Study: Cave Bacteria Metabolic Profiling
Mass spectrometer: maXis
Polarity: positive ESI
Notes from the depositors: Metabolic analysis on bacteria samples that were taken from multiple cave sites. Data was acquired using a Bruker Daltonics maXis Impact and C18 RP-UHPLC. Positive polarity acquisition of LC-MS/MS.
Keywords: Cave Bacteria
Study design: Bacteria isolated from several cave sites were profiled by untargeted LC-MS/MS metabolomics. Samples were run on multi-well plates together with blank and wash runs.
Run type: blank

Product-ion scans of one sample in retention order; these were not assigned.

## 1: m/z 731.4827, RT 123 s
(129.1058, 11); (161.0191, 9); (165.0189, 9); (175.1200, 8); (176.8710, 11); (181.0245, 8); (184.0727, 12); (195.0046, 100)
(195.1100, 13); (211.0900, 8); (219.1010, 9); (222.9902, 8); (230.0536, 8); (230.1018, 11); (232.9965, 9); (246.1097, 10)
(255.1517, 9); (299.2564, 8); (323.1749, 11); (323.8936, 11); (326.1944, 9); (329.0764, 12); (341.0763, 9); (341.2121, 9)
(371.1884, 9); (381.1931, 9); (383.6927, 13); (393.6780, 9); (451.9373, 10); (493.1418, 9); (500.2166, 10); (537.4852, 10)
(606.2805, 9); (642.9298, 8); (681.7856, 9); (731.4748, 16)

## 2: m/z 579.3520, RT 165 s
(97.1007, 12); (111.1193, 13); (123.1104, 9); (131.0306, 10); (149.0277, 10); (158.0765, 13); (217.1019, 9); (267.1522, 10)
(272.9927, 10); (273.1080, 12); (274.2918, 11); (276.2476, 9); (283.2543, 13); (291.1996, 9); (293.1939, 12); (295.1204, 9)
(300.2477, 10); (301.1408, 21); (307.2197, 10); (321.1841, 11); (325.2137, 15); (327.2275, 35); (335.8578, 10); (353.2351, 10)
(367.1439, 10); (391.1815, 10); (440.3494, 10); (467.2268, 9); (522.9927, 10); (532.3578, 13); (545.2448, 10); (559.4512, 10)
(576.4083, 11); (576.6055, 11); (577.3695, 9); (579.3504, 100)

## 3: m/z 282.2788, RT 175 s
(79.9883, 38); (95.0852, 33); (97.0628, 44); (97.1020, 33); (105.0673, 49); (107.0826, 58); (121.1013, 48); (123.1134, 36)
(125.0990, 61); (136.1204, 37); (139.1125, 44); (149.0220, 43); (151.0290, 33); (156.1778, 35); (159.0807, 100); (159.1165, 45)
(173.1016, 72); (173.1292, 37); (175.1122, 42); (183.1175, 48); (187.1103, 89); (197.1319, 90); (199.1079, 45); (209.1336, 35)
(211.1521, 35); (213.1223, 35); (225.0730, 34); (225.1611, 59); (226.2129, 55); (227.0994, 55); (241.1559, 47); (242.1679, 43)
(247.2397, 35); (257.1895, 40); (267.1684, 44); (267.2178, 35)

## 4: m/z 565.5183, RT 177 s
(50.0018, 9); (95.0855, 12); (97.1019, 11); (109.1001, 28); (123.1176, 12); (125.1346, 12); (137.1317, 22); (151.1463, 11)
(159.1103, 9); (165.1656, 12); (165.1875, 11); (167.1760, 9); (169.2074, 12); (189.1259, 15); (230.1320, 9); (264.3103, 10)
(277.2395, 11); (284.2973, 28); (293.2091, 10); (309.1649, 12); (311.2960, 9); (325.1828, 9); (327.2312, 11); (332.0544, 12)
(339.2526, 10); (344.2186, 9); (351.2577, 11); (356.3314, 9); (363.2388, 9); (366.2759, 13); (381.3251, 9); (400.1847, 10)
(465.9729, 9); (507.2970, 13); (521.3301, 10); (565.5135, 100)

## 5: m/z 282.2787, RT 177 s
(97.1000, 41); (107.0857, 45); (109.0993, 100); (115.9696, 39); (119.0848, 62); (121.0284, 43); (121.0971, 74); (123.1170, 45)
(131.0867, 57); (133.1017, 72); (134.0927, 49); (143.0843, 41); (150.0262, 66); (150.1362, 41); (153.1274, 43); (157.0998, 44)
(159.0744, 40); (159.1192, 41); (168.0948, 48); (169.1020, 85); (171.0795, 99); (171.1167, 72); (173.0988, 41); (177.1282, 51)
(191.1735, 48); (195.1128, 41); (199.1423, 42); (199.1642, 45); (201.1254, 70); (201.1592, 41); (211.1507, 61); (215.1485, 52)
(242.1707, 60); (243.1697, 65); (257.1879, 57); (267.2301, 40)

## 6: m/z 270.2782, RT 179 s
(95.0851, 30); (98.9875, 16); (107.0893, 23); (109.1022, 17); (111.0806, 33); (115.0594, 17); (116.0595, 18); (119.0861, 24)
(121.0648, 26); (121.1005, 27); (133.1035, 21); (142.0768, 24); (145.1012, 57); (147.0395, 18); (149.0951, 28); (158.1539, 18)
(163.1088, 19); (163.1474, 26); (167.0937, 16); (177.0878, 19); (187.1072, 18); (188.1182, 40); (200.1165, 16); (201.1610, 44)
(203.1431, 16); (204.1218, 17); (213.1164, 17); (215.1432, 37); (215.1934, 18); (225.1653, 17); (226.2493, 16); (228.1609, 16)
(228.1820, 16); (253.1979, 18); (258.1980, 100); (270.2780, 99)

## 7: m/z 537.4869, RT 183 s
(95.0851, 17); (97.1058, 9); (110.1011, 9); (125.1302, 9); (136.0749, 8); (137.1307, 9); (138.1347, 8); (151.1512, 8)
(163.9023, 8); (165.1640, 8); (167.7959, 8); (192.0291, 8); (210.9744, 10); (211.1476, 10); (221.2215, 8); (226.2283, 10)
(233.0601, 11); (239.2417, 9); (256.2615, 19); (280.0565, 8); (281.0520, 12); (283.2580, 9); (283.2959, 10); (284.3139, 12)
(284.8102, 8); (302.3037, 10); (307.2070, 10); (308.9515, 12); (311.2909, 8); (327.2361, 9); (355.2663, 9); (371.1767, 8)
(383.1553, 9); (486.8361, 8); (535.3386, 13); (537.4863, 100)

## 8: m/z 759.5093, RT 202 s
(176.9946, 8); (177.0589, 7); (184.0717, 12); (185.8921, 5); (190.8931, 6); (195.0020, 100); (195.0572, 7); (196.0079, 6)
(198.0530, 8); (201.8758, 6); (204.1586, 6); (209.0874, 6); (210.9715, 6); (212.0990, 6); (232.1233, 6); (292.8264, 5)
(301.7786, 6); (318.1805, 6); (323.1497, 6); (327.2900, 6); (396.9264, 6); (408.2452, 6); (434.7274, 6); (457.9831, 7)
(467.7163, 6); (470.7822, 7); (500.5941, 7); (551.4957, 9); (555.1382, 7); (565.5171, 16); (566.5189, 9); (587.4890, 8)
(593.5727, 7); (597.0744, 6); (678.3483, 6); (759.5085, 9)

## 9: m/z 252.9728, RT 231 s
(99.9450, 8); (100.9570, 7); (115.9629, 100); (116.9729, 9); (117.9590, 82); (118.9561, 13); (119.9557, 23); (120.9558, 6)
(125.9597, 8); (131.9718, 6); (133.9292, 7); (133.9728, 10); (135.9676, 10); (138.9630, 7); (144.0586, 9); (150.9322, 8)
(158.9857, 10); (160.8626, 8); (168.9953, 6); (169.9890, 7); (171.8628, 6); (172.9198, 11); (174.9988, 8); (185.0042, 7)
(190.9617, 8); (193.0578, 7); (195.1182, 8); (205.0042, 8); (206.9429, 7); (212.7595, 6); (212.8871, 10); (213.9412, 6)
(218.8713, 7); (226.8865, 6); (229.9589, 8); (236.0556, 6)

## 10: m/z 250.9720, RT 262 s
(95.0463, 8); (96.9335, 9); (97.0783, 9); (107.0214, 11); (108.9569, 11); (112.0957, 9); (113.9596, 15); (115.9588, 100)
(117.9969, 8); (127.9069, 7); (129.0560, 10); (133.9688, 23); (137.8895, 8); (146.9933, 7); (151.9847, 10); (152.9452, 9)
(154.0239, 7); (162.9975, 13); (165.9803, 7); (166.0930, 8); (171.0299, 8); (171.9305, 8); (177.0851, 8); (178.1474, 9)
(179.0559, 9); (180.9173, 9); (195.0099, 7); (201.0096, 7); (209.0845, 7); (212.9451, 8); (216.1566, 7); (216.8820, 7)
(217.0724, 7); (235.1281, 8); (238.1370, 7); (242.8472, 8)

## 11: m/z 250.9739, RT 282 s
(98.9637, 8); (99.9835, 11); (110.0719, 7); (113.9632, 11); (115.9583, 100); (116.9615, 8); (117.9969, 6); (131.9673, 6)
(133.8465, 6); (133.9687, 13); (134.9588, 6); (144.9954, 7); (146.9212, 5); (147.9134, 6); (150.9375, 7); (151.0021, 6)
(161.0972, 6); (161.9916, 7); (164.9978, 7); (168.9669, 6); (169.0005, 6); (170.9651, 6); (171.0326, 6); (176.9106, 5)
(187.1409, 5); (188.9482, 6); (191.0799, 8); (192.9404, 6); (196.9133, 6); (201.8702, 9); (204.1075, 6); (208.9140, 11)
(209.9276, 6); (210.0659, 6); (236.8474, 5); (242.8504, 7)

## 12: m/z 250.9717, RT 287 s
(97.0961, 8); (97.9638, 7); (98.9560, 8); (98.9856, 7); (99.9933, 9); (103.0612, 7); (110.0721, 11); (113.9004, 7)
(113.9621, 24); (114.9828, 8); (115.9589, 100); (116.9629, 8); (117.0683, 8); (117.9616, 10); (125.9074, 10); (133.9687, 30)
(144.9525, 7); (155.0546, 8); (164.9782, 7); (164.9986, 17); (165.0701, 8); (166.0856, 8); (168.9594, 10); (170.9548, 13)
(177.9116, 8); (178.9787, 8); (187.8924, 9); (189.0112, 10); (193.1410, 8); (193.9098, 7); (194.0067, 8); (205.0204, 7)
(225.0373, 8); (227.0876, 9); (231.1236, 9); (241.8543, 7)

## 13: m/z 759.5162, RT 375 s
(164.9193, 9); (177.0536, 9); (180.0842, 14); (184.8826, 10); (195.0018, 100); (196.0063, 11); (200.1398, 10); (231.0769, 11)
(242.8411, 11); (247.1347, 10); (284.2402, 10); (286.1772, 12); (301.0160, 9); (353.1788, 9); (370.1626, 9); (371.1691, 10)
(381.1891, 9); (389.1513, 10); (398.9567, 9); (399.3260, 11); (435.2292, 11); (437.1899, 13); (461.6959, 9); (468.6928, 14)
(506.1422, 9); (565.5141, 27); (565.5561, 10); (587.5134, 10); (601.0982, 10); (613.0091, 11); (630.3657, 10); (636.4941, 10)
(645.9168, 10); (648.1770, 9); (753.4752, 9); (759.5174, 14)

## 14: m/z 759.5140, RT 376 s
(109.0991, 11); (123.1170, 13); (177.0191, 12); (195.0024, 100); (196.0048, 14); (201.1507, 13); (213.0903, 22); (218.9862, 13)
(222.8863, 10); (266.0907, 10); (279.1891, 12); (303.1582, 10); (323.1590, 13); (327.2507, 12); (335.1659, 12); (337.1047, 12)
(355.2290, 12); (357.2024, 11); (401.1913, 12); (404.7347, 13); (409.0331, 13); (413.1157, 14); (415.2314, 12); (442.3077, 13)
(459.2817, 14); (523.4608, 11); (523.9749, 11); (535.2004, 14); (565.5137, 15); (569.3065, 11); (587.5129, 12); (588.5098, 12)
(592.2274, 11); (633.3188, 12); (645.9473, 11); (731.7702, 12)

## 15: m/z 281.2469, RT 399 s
(97.0627, 7); (105.0733, 11); (108.0851, 7); (109.1030, 16); (119.0855, 8); (121.0271, 13); (123.0331, 8); (125.1033, 11)
(130.8871, 7); (139.1130, 7); (149.0233, 100); (149.0785, 7); (149.1027, 7); (149.1367, 7); (150.0256, 20); (151.0289, 11)
(151.1510, 8); (152.0713, 8); (156.0907, 11); (167.0833, 8); (178.1686, 7); (189.1640, 8); (197.0974, 7); (199.1146, 9)
(200.8716, 8); (203.1742, 11); (210.1033, 7); (212.1193, 7); (219.1126, 7); (223.1103, 9); (229.9328, 7); (239.1411, 8)
(240.1104, 9); (266.1801, 9); (267.1649, 8); (279.1656, 7)

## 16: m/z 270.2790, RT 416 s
(95.0832, 15); (105.0697, 16); (107.0822, 25); (109.1045, 16); (111.0798, 17); (119.0845, 41); (123.0818, 16); (131.0853, 16)
(133.0986, 21); (135.0802, 65); (135.1167, 23); (143.0859, 25); (145.1003, 60); (147.0757, 17); (147.1191, 31); (149.0951, 34)
(155.0834, 16); (156.0933, 75); (159.1138, 39); (160.0871, 19); (164.1467, 16); (171.1194, 30); (173.1290, 31); (175.1117, 53)
(188.1180, 31); (199.1465, 17); (201.1617, 100); (210.1005, 17); (211.1458, 21); (213.1618, 26); (215.1420, 26); (239.1444, 30)
(256.1819, 15); (257.1496, 15); (258.1947, 81); (270.2790, 33)

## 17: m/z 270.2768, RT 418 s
(100.1180, 9); (105.0684, 9); (119.0851, 18); (128.0614, 14); (132.0929, 9); (133.1017, 9); (135.0798, 33); (137.0950, 10)
(143.0930, 10); (148.0222, 11); (155.0822, 15); (157.1031, 11); (159.1162, 19); (161.0963, 18); (162.1069, 15); (165.1261, 10)
(171.1145, 17); (173.0944, 12); (174.1018, 10); (175.1482, 21); (184.1131, 9); (188.1188, 13); (201.1649, 50); (213.1272, 9)
(215.1449, 14); (215.1835, 14); (217.1632, 9); (227.2011, 9); (230.1620, 17); (243.1682, 9); (254.2062, 11); (254.2442, 9)
(255.0785, 9); (255.2104, 11); (258.1954, 64); (270.2780, 100)

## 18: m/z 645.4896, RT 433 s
(109.1000, 9); (158.9683, 14); (162.9136, 11); (166.8109, 9); (177.1087, 11); (184.8905, 20); (190.8984, 7); (213.1103, 7)
(217.0780, 13); (251.9859, 8); (265.2706, 9); (285.8306, 7); (308.7451, 7); (309.1993, 8); (309.2937, 12); (311.7632, 9)
(325.2539, 8); (339.2353, 10); (346.7823, 6); (348.1495, 9); (359.2938, 10); (369.0844, 9); (377.3020, 11); (382.1672, 8)
(401.1867, 9); (409.0766, 8); (412.8848, 8); (426.0957, 7); (447.7038, 7); (470.7515, 7); (496.6831, 14); (523.4509, 8)
(534.0230, 8); (551.4933, 8); (643.6194, 9); (645.4921, 100)

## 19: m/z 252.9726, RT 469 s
(97.9520, 7); (108.0522, 5); (114.9721, 5); (115.9629, 100); (116.9688, 5); (117.9581, 51); (118.9643, 16); (119.9552, 8)
(120.9580, 5); (123.0818, 5); (125.9609, 6); (126.9691, 13); (127.9498, 5); (131.0625, 5); (133.9744, 5); (135.9691, 5)
(139.9867, 5); (145.0961, 5); (152.9848, 4); (154.9086, 5); (155.0917, 5); (157.1033, 7); (157.8991, 6); (178.0707, 4)
(193.9291, 5); (195.0879, 6); (198.9382, 5); (203.8705, 6); (211.9447, 6); (212.0906, 5); (225.8690, 5); (226.8330, 5)
(226.9857, 4); (229.9602, 4); (231.9026, 4); (231.9559, 7)

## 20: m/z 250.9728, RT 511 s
(90.9046, 12); (97.9913, 13); (98.9756, 11); (107.9261, 9); (113.9627, 12); (114.9614, 14); (115.9582, 100); (116.9413, 10)
(128.0577, 9); (131.9697, 10); (133.9682, 43); (134.9767, 10); (136.0156, 9); (136.0495, 11); (136.9715, 9); (137.0040, 11)
(138.0881, 10); (138.9818, 20); (145.1008, 9); (153.0216, 20); (156.0749, 12); (158.9323, 11); (159.0081, 9); (160.9081, 15)
(164.0755, 10); (167.9479, 12); (174.1376, 11); (181.0993, 11); (186.1064, 13); (186.9344, 11); (193.9750, 12); (201.8731, 9)
(201.8957, 9); (211.0785, 10); (220.8729, 10); (225.8698, 9)

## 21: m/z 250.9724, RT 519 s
(99.9868, 20); (110.0711, 9); (113.9648, 23); (115.9582, 100); (116.9620, 8); (129.0291, 9); (130.0630, 8); (131.0146, 7)
(131.9720, 18); (133.9695, 23); (135.0890, 8); (137.0739, 9); (142.9919, 11); (143.8918, 8); (145.0171, 12); (149.9074, 9)
(164.9824, 11); (164.9987, 9); (166.9217, 9); (169.9063, 9); (171.9047, 12); (174.9976, 15); (184.0215, 10); (186.0197, 9)
(187.9169, 9); (188.9237, 9); (189.0275, 8); (195.1129, 8); (198.0028, 8); (198.9048, 7); (203.1291, 11); (208.9115, 10)
(211.9834, 8); (215.9173, 8); (235.1101, 8); (249.1357, 10)

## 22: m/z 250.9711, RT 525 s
(90.9047, 6); (97.0550, 7); (97.9874, 6); (98.9935, 6); (110.0704, 16); (113.9654, 10); (114.9721, 7); (115.9593, 100)
(116.9582, 6); (127.0005, 8); (128.9636, 7); (131.9706, 12); (132.9237, 8); (132.9581, 6); (133.9700, 20); (135.8757, 8)
(136.0402, 7); (148.9549, 7); (150.9607, 6); (151.0095, 6); (152.9450, 8); (155.8997, 9); (162.1006, 7); (165.0190, 12)
(168.9949, 6); (171.9151, 6); (175.0333, 7); (175.0832, 7); (176.9980, 5); (180.9844, 7); (182.9445, 8); (192.9449, 8)
(208.8779, 7); (215.9115, 7); (221.9082, 11); (224.8911, 6)

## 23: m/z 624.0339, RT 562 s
(129.1035, 3); (166.9986, 2); (188.9181, 2); (248.9773, 2); (291.9341, 2); (292.9228, 2); (311.9453, 2); (314.1689, 2)
(329.9523, 2); (331.9502, 3); (349.9585, 4); (351.9576, 3); (352.9397, 2); (353.9641, 4); (372.9788, 2); (373.9649, 2)
(393.9723, 4); (398.7740, 2); (398.9686, 2); (405.1425, 2); (413.9756, 4); (414.0493, 2); (416.9702, 2); (441.1836, 2)
(455.9799, 4); (458.8981, 2); (465.8911, 2); (475.9924, 3); (477.9890, 6); (490.1003, 2); (495.9994, 2); (540.0063, 14)
(541.0008, 4); (541.8205, 3); (558.0166, 5); (622.0286, 100)

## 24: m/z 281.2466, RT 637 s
(98.0934, 8); (107.0858, 8); (109.1000, 10); (111.1212, 10); (121.0280, 8); (125.0943, 7); (135.1136, 16); (148.9230, 6)
(149.0224, 100); (150.0251, 12); (153.1319, 7); (157.0606, 7); (163.1489, 12); (169.1000, 8); (173.1000, 7); (173.1328, 9)
(175.1196, 6); (177.1563, 8); (181.1632, 6); (183.1054, 7); (191.1236, 7); (194.1335, 6); (195.1169, 7); (199.1060, 6)
(201.0629, 6); (205.1622, 6); (207.1744, 9); (209.0929, 13); (224.1132, 7); (228.1936, 6); (233.0840, 8); (240.1686, 6)
(240.1902, 8); (241.1616, 7); (268.1597, 6); (279.2632, 7)

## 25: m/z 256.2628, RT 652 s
(93.0703, 6); (102.0926, 10); (109.0957, 4); (114.0912, 3); (118.0768, 6); (125.0944, 4); (128.0621, 6); (129.0718, 5)
(130.1246, 5); (133.1036, 6); (147.0828, 4); (149.1318, 5); (158.1463, 6); (159.0800, 4); (171.0818, 4); (172.1677, 5)
(179.0851, 5); (179.1064, 4); (182.0872, 4); (185.1718, 4); (186.1848, 6); (186.8744, 4); (191.9904, 4); (193.0937, 4)
(195.1015, 4); (195.1792, 5); (196.1441, 4); (200.2017, 4); (203.8604, 4); (219.2214, 5); (231.1732, 4); (235.8754, 5)
(236.0190, 5); (239.1411, 4); (254.1834, 4); (256.2623, 100)

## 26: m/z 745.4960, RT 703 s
(97.1001, 10); (113.1274, 11); (154.8839, 10); (171.1472, 11); (176.9928, 13); (177.0140, 11); (177.0484, 10); (195.0009, 100)
(195.0290, 11); (196.0137, 10); (199.1879, 10); (201.1228, 13); (207.0692, 11); (211.0960, 13); (247.8418, 11); (261.8602, 10)
(262.8616, 10); (267.1394, 12); (309.0114, 12); (316.8458, 11); (324.8104, 12); (371.8056, 12); (372.2350, 12); (376.1996, 12)
(378.8414, 10); (446.7591, 10); (456.6958, 10); (471.7496, 13); (486.9203, 12); (494.7769, 12); (503.2671, 12); (549.8221, 11)
(571.6667, 10); (573.4896, 17); (603.5453, 17); (745.5070, 18)

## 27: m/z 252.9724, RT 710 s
(92.9629, 7); (93.0453, 7); (98.9597, 10); (99.9449, 9); (100.9570, 10); (100.9790, 9); (111.9211, 9); (113.9681, 9)
(115.9637, 100); (116.9691, 7); (117.9589, 86); (119.9565, 16); (128.9657, 7); (128.9824, 8); (132.9968, 7); (133.9727, 15)
(139.9836, 7); (141.0090, 8); (155.9417, 8); (166.0238, 7); (172.9093, 7); (172.9747, 7); (175.0724, 7); (180.9039, 9)
(181.9267, 7); (183.1137, 8); (185.9381, 8); (188.9262, 7); (190.8765, 8); (192.0014, 7); (193.9288, 8); (200.8574, 9)
(207.9105, 7); (211.9492, 21); (227.8576, 9); (247.9625, 7)

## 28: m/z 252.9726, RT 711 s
(96.8983, 5); (97.9538, 7); (97.9932, 11); (100.9551, 5); (104.0219, 6); (115.9637, 100); (116.9718, 17); (117.9593, 74)
(119.9535, 14); (120.0593, 5); (120.9759, 5); (122.9935, 7); (125.9597, 13); (126.9657, 6); (133.9751, 16); (134.9648, 13)
(142.9656, 5); (142.9965, 6); (147.1167, 5); (148.9087, 6); (148.9596, 6); (150.9385, 10); (152.9319, 7); (158.9598, 6)
(158.9907, 12); (159.9966, 6); (160.9888, 6); (168.8687, 6); (170.0228, 6); (180.0948, 6); (185.9599, 8); (189.0028, 6)
(204.0025, 5); (208.8806, 7); (216.8675, 5); (229.9529, 8)

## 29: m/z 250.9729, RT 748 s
(92.0549, 10); (92.9017, 9); (97.9913, 13); (99.9879, 16); (109.9282, 10); (110.0710, 13); (113.9640, 19); (114.9678, 9)
(115.9599, 100); (130.9464, 10); (131.0033, 11); (131.9766, 11); (133.9704, 18); (137.9621, 8); (149.9366, 9); (152.0078, 9)
(152.9463, 22); (165.9805, 8); (167.9815, 11); (168.8612, 14); (170.9559, 11); (173.0481, 10); (175.9391, 9); (183.1489, 12)
(187.0052, 9); (188.9647, 13); (191.0362, 9); (192.8593, 14); (197.0139, 8); (197.8742, 9); (203.9374, 11); (211.9979, 11)
(214.9254, 9); (218.9158, 12); (226.8300, 10); (245.1234, 8)

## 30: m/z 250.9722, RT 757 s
(97.9699, 9); (97.9874, 12); (103.0430, 11); (110.0721, 21); (113.9643, 18); (114.9593, 7); (115.9584, 100); (116.9585, 14)
(117.8351, 7); (120.0812, 8); (121.0590, 7); (133.9699, 30); (134.9729, 9); (136.1074, 7); (136.9959, 8); (147.9449, 7)
(148.9088, 7); (148.9767, 9); (149.9390, 8); (152.9396, 8); (156.0786, 14); (165.0572, 8); (167.0081, 8); (168.9438, 9)
(168.9670, 8); (169.8726, 8); (173.0899, 9); (178.0308, 11); (178.0600, 11); (182.9122, 10); (184.9260, 8); (185.8733, 7)
(190.0894, 8); (206.9174, 8); (231.1252, 8); (235.9826, 8)

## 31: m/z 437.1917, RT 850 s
(157.0383, 9); (176.0786, 9); (180.9013, 7); (203.1345, 9); (205.0884, 12); (212.8436, 7); (213.0728, 9); (221.1446, 7)
(226.0848, 8); (233.0448, 11); (239.1595, 7); (245.0294, 8); (260.1577, 7); (267.0641, 7); (271.0878, 8); (272.0804, 8)
(277.1102, 11); (293.0679, 10); (303.1230, 12); (304.1174, 8); (305.0159, 8); (317.8898, 7); (323.1925, 7); (333.8059, 8)
(339.1440, 7); (343.2159, 10); (348.1831, 9); (358.0667, 8); (360.8745, 9); (379.2354, 7); (390.9766, 7); (403.0685, 9)
(417.1330, 10); (421.8394, 9); (422.1007, 7); (437.1902, 100)

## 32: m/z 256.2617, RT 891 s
(103.0939, 9); (105.0685, 17); (109.0959, 11); (115.9630, 9); (117.0659, 9); (119.9025, 10); (120.0836, 7); (129.0707, 8)
(144.1349, 9); (145.0672, 11); (153.1247, 8); (154.0732, 8); (155.0518, 7); (156.0956, 9); (157.1006, 9); (158.1563, 9)
(159.0826, 8); (164.1593, 7); (167.0653, 7); (171.1131, 7); (172.0791, 8); (179.0851, 7); (181.1179, 8); (182.9658, 8)
(189.1612, 8); (190.0536, 8); (193.1075, 7); (195.1098, 15); (198.1033, 9); (205.8805, 8); (210.8761, 7); (212.8813, 8)
(224.1551, 7); (242.0888, 9); (254.2410, 7); (256.2587, 100)

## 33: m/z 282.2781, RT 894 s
(102.0927, 39); (104.0503, 37); (107.0864, 59); (109.1011, 89); (121.1012, 50); (131.0852, 68); (135.1162, 45); (141.0776, 55)
(143.0839, 88); (145.0980, 44); (150.0279, 81); (151.0240, 44); (155.0832, 57); (155.1386, 51); (159.0793, 57); (159.1136, 44)
(169.1001, 75); (171.0778, 42); (171.1168, 41); (173.0958, 64); (183.1141, 56); (184.1266, 54); (187.1115, 61); (196.1259, 39)
(197.1333, 100); (198.1901, 38); (199.1496, 48); (201.1304, 94); (203.1403, 42); (208.1187, 37); (211.1488, 44); (227.1431, 55)
(243.1695, 50); (265.1932, 36); (268.1862, 35); (269.2321, 42)

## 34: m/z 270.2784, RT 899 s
(91.0525, 22); (93.0684, 19); (102.0907, 24); (107.0840, 21); (109.1001, 48); (111.0815, 34); (119.0833, 30); (123.0800, 20)
(135.0806, 41); (143.0819, 31); (145.0994, 34); (147.1197, 32); (155.0865, 19); (156.0982, 18); (157.1038, 20); (159.0723, 18)
(159.1137, 40); (163.1104, 20); (163.1457, 18); (173.0963, 21); (173.1301, 18); (186.0981, 32); (188.1187, 29); (189.1627, 20)
(189.1859, 19); (199.1503, 35); (201.1252, 18); (201.1640, 81); (203.1469, 45); (212.1395, 18); (213.1248, 19); (215.1422, 29)
(216.1420, 18); (252.2639, 19); (258.1981, 100); (270.2790, 88)

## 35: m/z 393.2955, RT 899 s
(113.0553, 5); (121.0392, 5); (123.1188, 3); (124.0915, 4); (149.0226, 100); (150.0277, 23); (151.0264, 3); (152.9944, 3)
(158.0713, 4); (167.0345, 4); (168.0612, 4); (173.1264, 3); (203.1402, 4); (210.0313, 4); (213.0351, 3); (219.1345, 3)
(229.0354, 4); (272.2050, 3); (281.1486, 4); (289.2521, 3); (303.2307, 6); (309.1926, 5); (309.2206, 4); (311.1636, 3)
(319.3020, 3); (333.2578, 4); (337.1519, 4); (339.1903, 4); (340.1442, 3); (347.2121, 4); (351.1718, 4); (355.1801, 3)
(364.7023, 4); (379.2664, 5); (391.3187, 3); (393.2928, 11)

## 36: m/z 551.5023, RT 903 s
(93.0703, 10); (95.0859, 15); (97.1006, 11); (109.0985, 20); (110.1010, 8); (123.1167, 12); (137.1344, 22); (138.1444, 9)
(139.0544, 15); (139.1458, 11); (146.9094, 10); (151.1486, 9); (158.1538, 11); (179.1810, 14); (191.0305, 10); (199.1371, 9)
(207.2140, 9); (226.2403, 9); (246.0764, 10); (253.2563, 9); (261.1108, 8); (283.2557, 8); (288.2321, 10); (299.1703, 11)
(299.3009, 10); (301.1308, 8); (307.1339, 9); (311.1391, 8); (317.8757, 10); (355.1502, 8); (384.1871, 9); (415.2677, 9)
(416.2404, 8); (424.0880, 9); (433.2863, 8); (551.5021, 100)

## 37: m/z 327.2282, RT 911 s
(107.0851, 9); (109.1062, 14); (115.9651, 8); (138.0272, 9); (139.1129, 10); (143.1058, 10); (145.1218, 9); (161.0214, 10)
(167.1038, 9); (191.1429, 10); (194.8627, 9); (195.1125, 10); (202.8654, 9); (210.8905, 14); (215.0707, 10); (217.8936, 12)
(218.8859, 9); (220.8667, 9); (222.0973, 11); (227.1200, 13); (228.8962, 17); (230.8922, 9); (233.9012, 13); (235.8948, 10)
(238.8828, 12); (240.1472, 9); (240.1873, 16); (243.8828, 12); (246.0419, 11); (247.2469, 9); (254.1046, 13); (254.1489, 11)
(286.2812, 11); (287.1731, 11); (325.2130, 19); (327.2287, 100)

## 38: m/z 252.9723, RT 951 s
(97.9498, 5); (98.9584, 10); (98.9737, 6); (102.9542, 7); (113.9643, 7); (115.9155, 5); (115.9632, 77); (116.9690, 6)
(117.9588, 100); (117.9800, 10); (119.9538, 26); (125.9628, 9); (126.9287, 5); (126.9668, 14); (128.9591, 6); (128.9817, 5)
(133.0979, 5); (133.9743, 6); (135.9220, 6); (135.9690, 12); (137.9620, 6); (147.9280, 7); (149.9682, 6); (151.0192, 6)
(151.9391, 5); (153.9994, 5); (154.0191, 8); (169.9296, 6); (170.9573, 6); (200.8721, 6); (211.9429, 5); (218.8716, 6)
(229.9571, 13); (231.9539, 8); (233.8864, 7); (249.9584, 7)

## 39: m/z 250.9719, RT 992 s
(91.0564, 11); (98.9836, 19); (100.0505, 11); (107.9345, 16); (110.0731, 9); (111.0104, 11); (113.9635, 15); (115.9586, 100)
(116.9625, 12); (117.9584, 10); (119.0879, 9); (120.0573, 12); (123.9855, 10); (130.9123, 10); (133.9691, 38); (137.9644, 11)
(140.9102, 11); (142.9777, 10); (144.9525, 9); (146.9770, 10); (147.0747, 11); (149.0204, 9); (150.9851, 13); (155.0150, 12)
(162.9242, 9); (166.9269, 9); (170.9132, 16); (170.9583, 11); (178.0970, 9); (181.0995, 11); (184.9249, 10); (201.9269, 11)
(211.9835, 10); (220.9676, 10); (225.8372, 11); (242.8321, 10)

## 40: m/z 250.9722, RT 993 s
(110.0713, 14); (112.0916, 9); (113.9607, 15); (115.9591, 100); (116.9600, 16); (124.0252, 11); (134.9265, 9); (134.9874, 8)
(135.0867, 9); (135.8687, 9); (136.9297, 9); (150.9362, 8); (152.0740, 9); (152.1205, 10); (157.1058, 9); (162.9850, 8)
(164.0501, 9); (166.9653, 8); (174.9912, 9); (175.0727, 8); (179.0934, 8); (180.9149, 10); (182.9123, 7); (184.0917, 7)
(184.1726, 7); (189.0517, 10); (192.1061, 8); (202.8714, 10); (205.9150, 7); (219.9198, 8); (227.9600, 11); (231.1292, 11)
(234.9547, 9); (240.8875, 9); (243.8752, 8); (246.0860, 8)
